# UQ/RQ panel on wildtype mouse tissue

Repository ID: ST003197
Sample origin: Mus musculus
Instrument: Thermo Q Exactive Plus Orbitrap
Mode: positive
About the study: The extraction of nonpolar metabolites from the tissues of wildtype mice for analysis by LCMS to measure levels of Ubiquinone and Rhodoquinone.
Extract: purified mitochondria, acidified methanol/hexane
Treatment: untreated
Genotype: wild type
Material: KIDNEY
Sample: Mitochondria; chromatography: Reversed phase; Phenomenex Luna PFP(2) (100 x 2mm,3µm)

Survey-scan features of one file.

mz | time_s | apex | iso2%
658.411 | 28 | 4.2e5 | -
680.423 | 28 | 2.9e5 | -
702.435 | 28 | 2.5e5 | 8
782.569 | 28 | 1.6e6 | -
832.583 | 28 | 9.1e5 | -
808.594 | 28 | 9.1e5 | -
806.570 | 28 | 9.0e5 | -
856.584 | 28 | 4.7e5 | 22
780.553 | 28 | 4.7e5 | -
636.398 | 28 | 4.3e5 | -
768.560 | 28 | 3.7e5 | -
814.661 | 28 | 3.6e5 | -
815.711 | 28 | 2.9e5 | -
614.387 | 29 | 4.8e5 | -
658.913 | 29 | 2.5e5 | -
838.557 | 29 | 3.5e5 | -
608.386 | 29 | 3.0e5 | -
720.295 | 30 | 4.2e5 | 20
773.219 | 31 | 3.3e5 | -
998.683 | 31 | 3.0e5 | -
975.384 | 31 | 6.2e6 | 30
715.304 | 31 | 4.4e6 | 20
953.402 | 31 | 1.9e6 | 28
734.278 | 31 | 7.9e5 | -
953.903 | 31 | 2.4e5 | -
737.285 | 31 | 1.1e7 | 21
615.228 | 31 | 4.5e5 | -
623.214 | 31 | 3.0e5 | -
991.350 | 31 | 2.8e5 | 32
769.222 | 31 | 2.8e6 | 37
753.252 | 31 | 1.3e6 | 23
997.364 | 31 | 3.2e5 | 21
759.269 | 32 | 7.8e5 | -
791.205 | 32 | 3.4e5 | 43
760.299 | 32 | 2.5e5 | -
775.232 | 32 | 3.3e5 | 24
621.304 | 38 | 3.5e5 | -
645.303 | 38 | 2.1e5 | 12
813.553 | 40 | 2.3e5 | -
838.537 | 40 | 1.9e5 | -
836.557 | 42 | 6.1e5 | -
758.571 | 42 | 2.8e6 | -
812.626 | 42 | 1.2e6 | -
762.593 | 42 | 9.6e5 | -
814.644 | 42 | 2.7e5 | -
772.586 | 42 | 2.7e5 | -
834.602 | 42 | 2.4e6 | -
784.588 | 42 | 1.6e6 | -
808.592 | 42 | 6.5e5 | -
832.583 | 42 | 6.0e5 | -
806.570 | 42 | 5.7e5 | -
780.551 | 42 | 3.2e5 | -
815.711 | 42 | 1.9e5 | -
856.585 | 42 | 2.5e5 | -
601.336 | 43 | 3.0e5 | -
904.591 | 43 | 1.5e6 | 26
768.540 | 53 | 2.6e6 | 14
773.492 | 53 | 2.2e6 | 13
751.513 | 53 | 1.1e6 | 16
838.537 | 54 | 2.2e5 | -
889.576 | 70 | 2.9e5 | -
838.537 | 75 | 2.1e5 | -
629.548 | 86 | 5.1e5 | -
838.536 | 91 | 2.0e5 | -
808.601 | 98 | 2.2e5 | -
808.602 | 103 | 2.1e5 | -
838.536 | 114 | 2.0e5 | -
808.591 | 131 | 8.0e5 | -
782.568 | 131 | 1.7e6 | -
780.552 | 131 | 4.1e5 | -
832.583 | 131 | 8.6e5 | -
856.586 | 131 | 3.1e5 | -
838.536 | 138 | 1.9e5 | -
838.536 | 152 | 2.0e5 | -
814.670 | 157 | 2.1e5 | -
619.500 | 158 | 3.9e5 | 9
832.583 | 158 | 1.1e6 | -
782.568 | 158 | 2.3e6 | -
780.552 | 158 | 5.0e5 | -
856.584 | 158 | 3.8e5 | 32
808.588 | 158 | 1.2e6 | -
838.536 | 164 | 2.0e5 | -
832.584 | 172 | 7.2e5 | -
856.586 | 172 | 2.6e5 | 33
782.568 | 172 | 1.6e6 | -
808.590 | 172 | 8.2e5 | -
780.552 | 172 | 3.4e5 | -
762.598 | 233 | 8.3e5 | -
782.568 | 236 | 3.4e6 | -
808.587 | 236 | 2.5e6 | -
832.583 | 236 | 1.4e6 | -
806.571 | 236 | 6.8e5 | -
780.552 | 236 | 6.5e5 | -
856.585 | 236 | 4.7e5 | -
756.553 | 236 | 2.5e5 | -
858.610 | 236 | 2.0e5 | -
834.602 | 237 | 1.9e6 | -
701.560 | 237 | 2.4e5 | -
792.555 | 237 | 2.0e5 | -
760.586 | 238 | 1.0e7 | -
786.602 | 238 | 7.9e6 | -
810.602 | 238 | 4.9e6 | 26
734.571 | 238 | 7.4e5 | -
838.553 | 238 | 3.4e5 | 25
788.615 | 239 | 2.4e6 | 8
836.525 | 239 | 1.6e6 | -
813.671 | 239 | 3.4e5 | -
800.626 | 239 | 1.9e5 | -
762.492 | 239 | 3.7e6 | -
815.710 | 239 | 3.7e5 | -
905.500 | 239 | 2.3e5 | -
623.504 | 240 | 1.5e6 | 25
883.533 | 240 | 9.1e5 | -
814.651 | 240 | 5.3e5 | -
770.509 | 240 | 7.3e5 | -
900.562 | 240 | 3.0e5 | -
768.556 | 241 | 3.6e5 | -
774.604 | 241 | 2.2e5 | -
859.526 | 241 | 2.1e5 | -
812.520 | 242 | 1.2e6 | 12
738.508 | 243 | 4.0e6 | 14
746.502 | 243 | 3.3e5 | 19
854.212 | 244 | 2.2e5 | 65
628.196 | 245 | 9.6e6 | 44
820.525 | 245 | 1.3e6 | 20
633.146 | 245 | 7.1e5 | 48
611.169 | 245 | 2.5e5 | 43
788.517 | 245 | 6.8e6 | 16
714.509 | 245 | 2.8e5 | -
765.523 | 246 | 2.4e5 | -
778.214 | 246 | 3.4e5 | 62
986.716 | 247 | 4.0e5 | -
970.721 | 250 | 4.3e5 | -
992.704 | 250 | 2.7e5 | 22
803.544 | 251 | 8.0e5 | 10
928.232 | 251 | 2.8e5 | 74
872.562 | 251 | 2.7e5 | -
915.599 | 253 | 2.1e5 | 40
878.507 | 253 | 2.1e5 | 18
702.216 | 254 | 1.1e7 | 52
707.171 | 254 | 1.1e6 | 52
667.178 | 254 | 4.1e5 | 49
853.236 | 254 | 3.0e5 | -
939.571 | 254 | 2.7e5 | -
854.233 | 254 | 2.6e5 | -
723.146 | 254 | 2.1e5 | 62
856.521 | 254 | 2.1e5 | -
615.368 | 254 | 3.3e5 | -
632.395 | 254 | 2.6e5 | -
980.281 | 256 | 9.4e5 | 93
818.682 | 258 | 2.5e5 | -
840.661 | 258 | 2.3e5 | 26
988.732 | 258 | 1.9e5 | -
926.252 | 260 | 2.7e5 | 76
642.212 | 261 | 1.9e6 | 45
717.425 | 261 | 4.2e5 | -
690.526 | 261 | 2.1e5 | -
719.551 | 261 | 2.0e5 | -
776.234 | 261 | 9.2e6 | 61
679.450 | 261 | 2.4e6 | 12
701.430 | 261 | 1.6e6 | -
781.199 | 261 | 9.2e5 | -
696.473 | 261 | 8.8e5 | -
782.193 | 261 | 6.3e5 | 40
730.543 | 261 | 5.7e5 | -
735.495 | 261 | 5.0e5 | -
724.505 | 261 | 3.6e5 | -
741.197 | 261 | 2.4e5 | 61
748.569 | 261 | 2.0e5 | -
753.550 | 263 | 4.2e5 | -
655.433 | 264 | 6.7e5 | -
688.498 | 266 | 3.6e5 | -
682.541 | 266 | 3.4e5 | 35
647.423 | 267 | 1.6e6 | -
649.402 | 267 | 1.1e6 | -
671.384 | 267 | 5.3e5 | -
694.459 | 267 | 2.1e5 | -
850.253 | 269 | 6.2e6 | 70
871.182 | 269 | 1.9e5 | 81
716.231 | 269 | 1.5e6 | 53
855.218 | 269 | 1.2e6 | 59
815.216 | 269 | 3.1e5 | 68
657.526 | 269 | 2.1e5 | -
735.502 | 269 | 2.0e5 | -
723.556 | 270 | 2.0e6 | 20
637.481 | 270 | 1.5e6 | -
677.498 | 270 | 6.5e5 | -
632.527 | 270 | 6.2e5 | -
829.623 | 270 | 2.0e5 | -
621.487 | 270 | 1.2e6 | -
830.637 | 270 | 7.6e5 | -
893.586 | 270 | 6.6e5 | 21
647.500 | 270 | 5.5e5 | -
673.517 | 270 | 4.9e5 | -
888.636 | 270 | 4.3e5 | -
821.568 | 270 | 4.3e5 | -
804.613 | 270 | 3.7e5 | -
701.570 | 270 | 3.3e5 | -
710.570 | 270 | 3.1e5 | -
779.516 | 270 | 2.9e5 | -
